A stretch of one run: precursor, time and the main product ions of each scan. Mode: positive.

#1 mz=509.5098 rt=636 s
(253.2660, 11%) (254.2494, 100%) (255.2536, 18%) (271.2758, 18%) (281.2996, 11%) (282.2812, 82%) (283.2834, 22%) (299.3080, 22%) (310.3130, 12%) (381.8075, 7%)

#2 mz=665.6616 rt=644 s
(100.1135, 20%) (364.3606, 22%) (366.3770, 21%) (381.3867, 100%) (382.3929, 26%) (383.4020, 95%) (384.4081, 29%) (386.3416, 8%) (647.6456, 93%) (648.6561, 40%)

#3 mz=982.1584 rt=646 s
(89.0610, 3%) (133.0873, 12%) (177.1127, 5%) (255.2364, 3%) (283.2653, 100%) (284.2687, 20%) (309.2801, 8%) (311.2934, 11%) (979.1284, 4%) (980.1255, 3%)

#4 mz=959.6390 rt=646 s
(133.0871, 15%) (177.1128, 5%) (255.2350, 6%) (283.2661, 100%) (284.2685, 25%) (285.2719, 4%) (309.2825, 6%) (311.2952, 7%) (957.1202, 4%) (959.6290, 30%)

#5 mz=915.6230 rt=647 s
(89.0599, 3%) (133.0866, 10%) (177.1122, 3%) (255.2365, 4%) (283.2656, 100%) (284.2697, 17%) (295.2637, 3%) (309.2824, 6%) (311.2969, 7%) (912.5948, 3%)

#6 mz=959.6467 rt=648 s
(89.0596, 3%) (133.0867, 11%) (177.1118, 6%) (255.2337, 5%) (283.2657, 100%) (284.2695, 21%) (309.2831, 6%) (311.2993, 7%) (312.2978, 2%) (957.6423, 3%)

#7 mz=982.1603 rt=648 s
(89.0606, 5%) (133.0866, 11%) (177.1151, 5%) (255.2333, 5%) (283.2654, 100%) (284.2687, 23%) (285.2725, 3%) (309.2807, 10%) (311.2945, 10%) (979.6646, 3%)

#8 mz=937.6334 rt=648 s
(89.0613, 4%) (133.0870, 12%) (177.1129, 5%) (255.2350, 5%) (283.2659, 100%) (284.2692, 26%) (285.2724, 3%) (309.2842, 4%) (311.2983, 7%) (569.3193, 2%)

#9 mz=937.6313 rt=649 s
(89.0613, 3%) (133.0872, 11%) (177.1155, 4%) (255.2341, 5%) (283.2656, 100%) (284.2692, 25%) (309.2809, 4%) (311.2966, 6%) (331.1796, 2%)

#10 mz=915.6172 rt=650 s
(89.0606, 3%) (133.0875, 9%) (177.1131, 4%) (255.2339, 7%) (283.2653, 100%) (284.2690, 22%) (285.2708, 3%) (311.2961, 6%)

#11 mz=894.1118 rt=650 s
(89.0609, 4%) (133.0871, 10%) (177.1125, 5%) (255.2333, 5%) (283.2657, 100%) (284.2678, 20%) (309.2808, 4%) (311.2991, 5%)

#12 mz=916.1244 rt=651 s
(89.0609, 5%) (133.0867, 9%) (177.1140, 4%) (255.2339, 5%) (283.2656, 100%) (284.2694, 22%) (285.2722, 2%) (309.2821, 4%) (311.2976, 7%)

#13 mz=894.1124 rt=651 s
(133.0863, 9%) (177.1142, 4%) (255.2348, 5%) (283.2652, 100%) (284.2685, 22%) (285.2714, 2%) (311.2969, 6%)

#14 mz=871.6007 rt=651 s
(89.0608, 4%) (133.0863, 9%) (177.1141, 5%) (255.2316, 5%) (283.2658, 100%) (284.2692, 18%) (311.2942, 5%)

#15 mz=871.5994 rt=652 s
(89.0601, 4%) (133.0868, 6%) (177.1134, 3%) (255.2339, 5%) (283.2653, 100%) (284.2688, 20%) (285.2723, 2%) (311.2971, 6%)

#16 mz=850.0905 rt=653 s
(89.0607, 4%) (133.0871, 8%) (155.0726, 2%) (177.1127, 4%) (255.2331, 5%) (283.2656, 100%) (284.2700, 21%) (311.2977, 7%)

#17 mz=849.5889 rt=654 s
(89.0608, 4%) (133.0861, 8%) (177.1133, 3%) (255.2346, 6%) (283.2656, 100%) (284.2698, 20%) (285.2724, 3%) (311.2986, 5%)

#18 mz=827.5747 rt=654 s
(89.0596, 3%) (133.0867, 9%) (177.1142, 4%) (243.1263, 2%) (255.2331, 6%) (283.2654, 100%) (284.2698, 18%) (287.1529, 2%) (311.2990, 4%) (331.1798, 2%)

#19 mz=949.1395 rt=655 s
(133.0873, 11%) (177.1134, 5%) (255.2347, 6%) (283.2657, 100%) (284.2692, 16%) (309.2813, 37%) (310.2853, 7%) (311.2953, 10%) (945.5929, 4%) (947.5887, 4%)

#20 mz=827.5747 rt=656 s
(89.0605, 3%) (133.0861, 9%) (177.1147, 3%) (255.2350, 6%) (283.2653, 100%) (284.2693, 21%) (311.2967, 7%) (375.2043, 2%)

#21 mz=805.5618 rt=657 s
(89.0604, 4%) (133.0865, 9%) (177.1140, 3%) (199.0972, 3%) (243.1240, 3%) (255.2346, 7%) (283.2657, 100%) (284.2683, 21%) (285.2709, 3%) (311.2957, 8%)

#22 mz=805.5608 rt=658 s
(89.0593, 3%) (133.0879, 9%) (177.1129, 3%) (255.2337, 5%) (283.2658, 100%) (284.2692, 22%) (311.2978, 5%)

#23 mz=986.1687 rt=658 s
(89.0614, 3%) (133.0869, 14%) (177.1131, 6%) (283.2641, 17%) (284.2659, 3%) (309.2815, 100%) (310.2859, 22%) (311.2907, 5%) (982.1415, 3%) (982.6415, 6%)

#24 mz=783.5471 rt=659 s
(111.0447, 2%) (133.0867, 7%) (155.0749, 2%) (177.1130, 3%) (255.2332, 6%) (283.2656, 100%) (284.2693, 19%) (309.2847, 2%) (311.2977, 6%) (375.2068, 2%)

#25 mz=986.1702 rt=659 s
(89.0596, 3%) (133.0871, 10%) (177.1131, 6%) (283.2641, 11%) (284.2670, 3%) (309.2814, 100%) (310.2838, 21%) (311.2904, 6%) (982.6464, 3%) (983.6611, 3%)

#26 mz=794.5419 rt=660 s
(133.0860, 3%) (255.2325, 6%) (283.2651, 100%) (284.2675, 19%) (285.2712, 4%) (311.2937, 4%) (437.2427, 3%) (791.0001, 5%) (791.4985, 6%) (791.9957, 4%)

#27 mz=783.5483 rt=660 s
(133.0865, 11%) (177.1144, 4%) (239.2401, 3%) (255.2345, 6%) (283.2655, 100%) (284.2683, 22%) (285.2716, 3%) (311.2976, 6%) (312.3011, 2%) (375.2060, 2%)

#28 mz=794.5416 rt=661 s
(133.0879, 4%) (239.2421, 3%) (255.2314, 4%) (283.2656, 100%) (284.2669, 21%) (309.2845, 4%) (311.2945, 6%) (791.0017, 8%) (791.4998, 6%) (792.0023, 5%)

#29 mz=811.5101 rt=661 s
(133.0843, 7%) (251.0436, 4%) (255.2326, 6%) (283.2650, 100%) (284.2687, 25%) (295.0669, 4%) (309.2788, 5%) (311.2972, 6%) (375.2064, 3%) (811.5099, 39%)

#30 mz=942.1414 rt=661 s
(89.0602, 5%) (133.0870, 10%) (177.1140, 5%) (283.2654, 15%) (284.2708, 5%) (309.2818, 100%) (310.2852, 22%) (311.2957, 4%) (938.6163, 6%) (939.1176, 4%)

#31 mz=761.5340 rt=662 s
(87.0441, 3%) (89.0615, 4%) (133.0869, 6%) (177.1138, 3%) (255.2348, 7%) (283.2652, 100%) (284.2695, 16%) (285.2730, 5%) (311.2984, 8%) (331.1774, 4%)

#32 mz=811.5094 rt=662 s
(133.0889, 5%) (177.1118, 3%) (251.0460, 5%) (255.2340, 9%) (283.2658, 100%) (284.2702, 17%) (295.0683, 3%) (309.2821, 13%) (311.2965, 8%) (811.5093, 44%)

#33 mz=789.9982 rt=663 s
(133.0880, 4%) (253.0470, 3%) (255.2346, 5%) (283.2661, 100%) (284.2684, 19%) (295.0688, 5%) (309.2783, 5%) (311.2967, 7%) (339.0893, 3%) (790.0005, 39%)

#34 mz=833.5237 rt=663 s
(133.0878, 10%) (239.2450, 4%) (255.2323, 6%) (283.2660, 100%) (284.2695, 18%) (309.2800, 30%) (310.2871, 5%) (311.2979, 10%) (829.5532, 5%) (833.5202, 41%)

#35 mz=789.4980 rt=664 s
(251.0405, 5%) (255.2354, 6%) (283.2115, 3%) (283.2653, 100%) (284.2682, 18%) (295.0693, 10%) (297.0674, 4%) (309.2834, 9%) (311.3030, 5%) (789.4991, 59%)

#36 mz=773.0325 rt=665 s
(239.2403, 6%) (255.2359, 7%) (283.2664, 100%) (284.2709, 32%) (309.2854, 6%) (311.2933, 13%) (768.9936, 7%) (769.4897, 14%) (769.9864, 7%) (770.4780, 6%)

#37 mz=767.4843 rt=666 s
(251.0421, 7%) (283.2651, 100%) (284.2685, 12%) (309.2751, 5%) (311.2978, 10%) (339.0899, 6%) (639.3669, 5%) (767.4798, 73%)

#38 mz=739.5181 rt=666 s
(133.0873, 7%) (283.2669, 100%) (284.2659, 22%) (311.2960, 7%) (736.4523, 5%) (736.5008, 7%) (737.4664, 5%)

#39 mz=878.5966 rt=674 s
(133.0851, 20%) (269.2489, 26%) (283.2651, 76%) (284.2694, 21%) (297.2800, 100%) (298.2838, 14%) (309.2793, 20%) (311.2972, 29%) (875.5705, 15%) (876.0737, 14%)

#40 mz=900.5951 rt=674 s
(133.0882, 32%) (269.2522, 17%) (283.2665, 100%) (284.2675, 17%) (297.2805, 88%) (298.2857, 18%) (309.2801, 27%) (311.2975, 58%) (897.5928, 15%) (900.5955, 85%)

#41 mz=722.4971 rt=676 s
(495.2690, 67%) (496.2731, 19%) (551.3306, 93%) (552.3365, 38%) (607.3943, 100%) (608.3964, 34%) (609.3945, 12%) (663.4561, 83%) (664.4600, 38%) (685.4395, 25%)

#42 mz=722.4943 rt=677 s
(439.2088, 11%) (495.2689, 68%) (496.2727, 21%) (551.3316, 88%) (552.3358, 28%) (607.3954, 100%) (608.3971, 43%) (663.4573, 77%) (664.4606, 38%) (685.4367, 21%)

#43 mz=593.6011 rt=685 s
(282.2794, 5%) (309.3270, 22%) (310.3127, 100%) (311.3156, 24%) (312.3217, 3%) (327.3386, 30%) (328.3435, 9%) (338.3462, 4%) (593.6008, 7%)

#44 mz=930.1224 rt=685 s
(89.0609, 5%) (133.0876, 15%) (155.0699, 4%) (177.1116, 7%) (283.2646, 100%) (284.2686, 20%) (311.2967, 86%) (312.3019, 23%) (463.2514, 4%) (930.1161, 99%)

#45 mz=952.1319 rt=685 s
(133.0865, 13%) (283.2647, 83%) (284.2660, 10%) (309.2812, 5%) (311.2971, 75%) (312.3000, 21%) (525.2931, 6%) (569.3127, 5%) (949.6517, 6%) (952.1257, 100%)

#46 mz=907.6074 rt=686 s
(89.0594, 4%) (133.0864, 14%) (177.1138, 9%) (283.2634, 96%) (284.2666, 20%) (287.1485, 5%) (311.2959, 88%) (312.2987, 21%) (905.6120, 6%) (907.5973, 100%)

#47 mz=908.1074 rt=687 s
(89.0606, 6%) (133.0869, 10%) (177.1123, 5%) (243.1244, 5%) (283.2657, 83%) (284.2664, 15%) (311.2965, 91%) (312.3022, 19%) (437.2384, 4%) (908.1015, 100%)

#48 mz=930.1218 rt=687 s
(89.0616, 3%) (133.0872, 11%) (177.1144, 5%) (221.1402, 3%) (283.2643, 79%) (284.2686, 18%) (311.2961, 77%) (312.2984, 20%) (927.6335, 4%) (930.1141, 100%)

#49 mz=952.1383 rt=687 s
(89.0602, 5%) (133.0852, 11%) (177.1124, 6%) (283.2648, 72%) (284.2680, 15%) (311.2973, 78%) (312.3003, 18%) (949.1465, 4%) (949.6476, 4%) (952.1268, 100%)

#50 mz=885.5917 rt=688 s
(133.0860, 12%) (177.1148, 5%) (283.2651, 85%) (284.2693, 20%) (311.2969, 82%) (312.2979, 21%) (331.1764, 4%) (883.0998, 3%) (883.5942, 4%) (885.5876, 100%)

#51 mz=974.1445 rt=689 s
(89.0610, 4%) (133.0861, 15%) (177.1144, 6%) (283.2645, 68%) (284.2682, 15%) (311.2959, 82%) (312.2993, 17%) (971.6573, 6%) (972.1625, 4%) (974.1389, 100%)

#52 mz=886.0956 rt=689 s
(89.0609, 4%) (133.0869, 12%) (177.1160, 5%) (283.1819, 3%) (283.2642, 78%) (284.2696, 16%) (311.2959, 73%) (312.2994, 19%) (481.2667, 3%) (886.0879, 100%)

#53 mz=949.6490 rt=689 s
(89.0608, 5%) (133.0870, 13%) (177.1150, 7%) (283.2651, 100%) (284.2688, 19%) (311.2965, 96%) (312.3000, 21%) (525.2883, 4%) (864.0737, 3%) (949.6458, 6%)

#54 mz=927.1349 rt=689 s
(89.0604, 3%) (133.0857, 20%) (177.1127, 8%) (283.2647, 100%) (284.2690, 21%) (287.1506, 3%) (311.2964, 99%) (312.2997, 24%) (525.2925, 4%) (927.1351, 5%)

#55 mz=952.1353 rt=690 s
(89.0595, 3%) (133.0864, 12%) (177.1108, 4%) (283.2651, 84%) (284.2685, 15%) (311.2966, 85%) (312.3007, 16%) (481.2658, 3%) (949.6485, 4%) (952.1292, 100%)

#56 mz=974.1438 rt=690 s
(89.0604, 5%) (133.0874, 14%) (283.2653, 83%) (284.2677, 20%) (311.2972, 86%) (312.2987, 23%) (525.2925, 4%) (971.1605, 5%) (971.6682, 5%) (974.1428, 100%)

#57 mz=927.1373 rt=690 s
(89.0598, 4%) (133.0878, 11%) (177.1133, 7%) (283.2650, 85%) (284.2693, 18%) (311.2967, 100%) (312.3001, 18%) (375.2041, 3%) (525.2914, 3%) (927.1259, 3%)

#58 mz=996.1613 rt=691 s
(89.0599, 4%) (133.0872, 11%) (177.1120, 5%) (283.2648, 71%) (284.2683, 16%) (311.2969, 69%) (312.2998, 20%) (993.1795, 4%) (993.6695, 5%) (996.1566, 100%)

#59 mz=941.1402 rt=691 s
(133.0864, 15%) (177.1136, 6%) (283.2647, 100%) (284.2692, 17%) (311.2964, 95%) (312.3003, 27%) (937.0983, 10%) (937.5891, 13%) (938.0912, 10%) (938.5962, 8%)

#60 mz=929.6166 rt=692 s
(89.0612, 3%) (133.0862, 11%) (177.1126, 5%) (283.2650, 76%) (284.2678, 16%) (311.2967, 81%) (312.3001, 19%) (927.1348, 3%) (927.6314, 4%) (929.6132, 100%)

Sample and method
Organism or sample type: Leptospira
Mass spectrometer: maXis
Strain: Paris
Method: C18 LC-MS/MS positive mode, maXis
Medium: medium with vitamin B12
Study: Leptospira-media-test
Tags: Leptospira media
Repository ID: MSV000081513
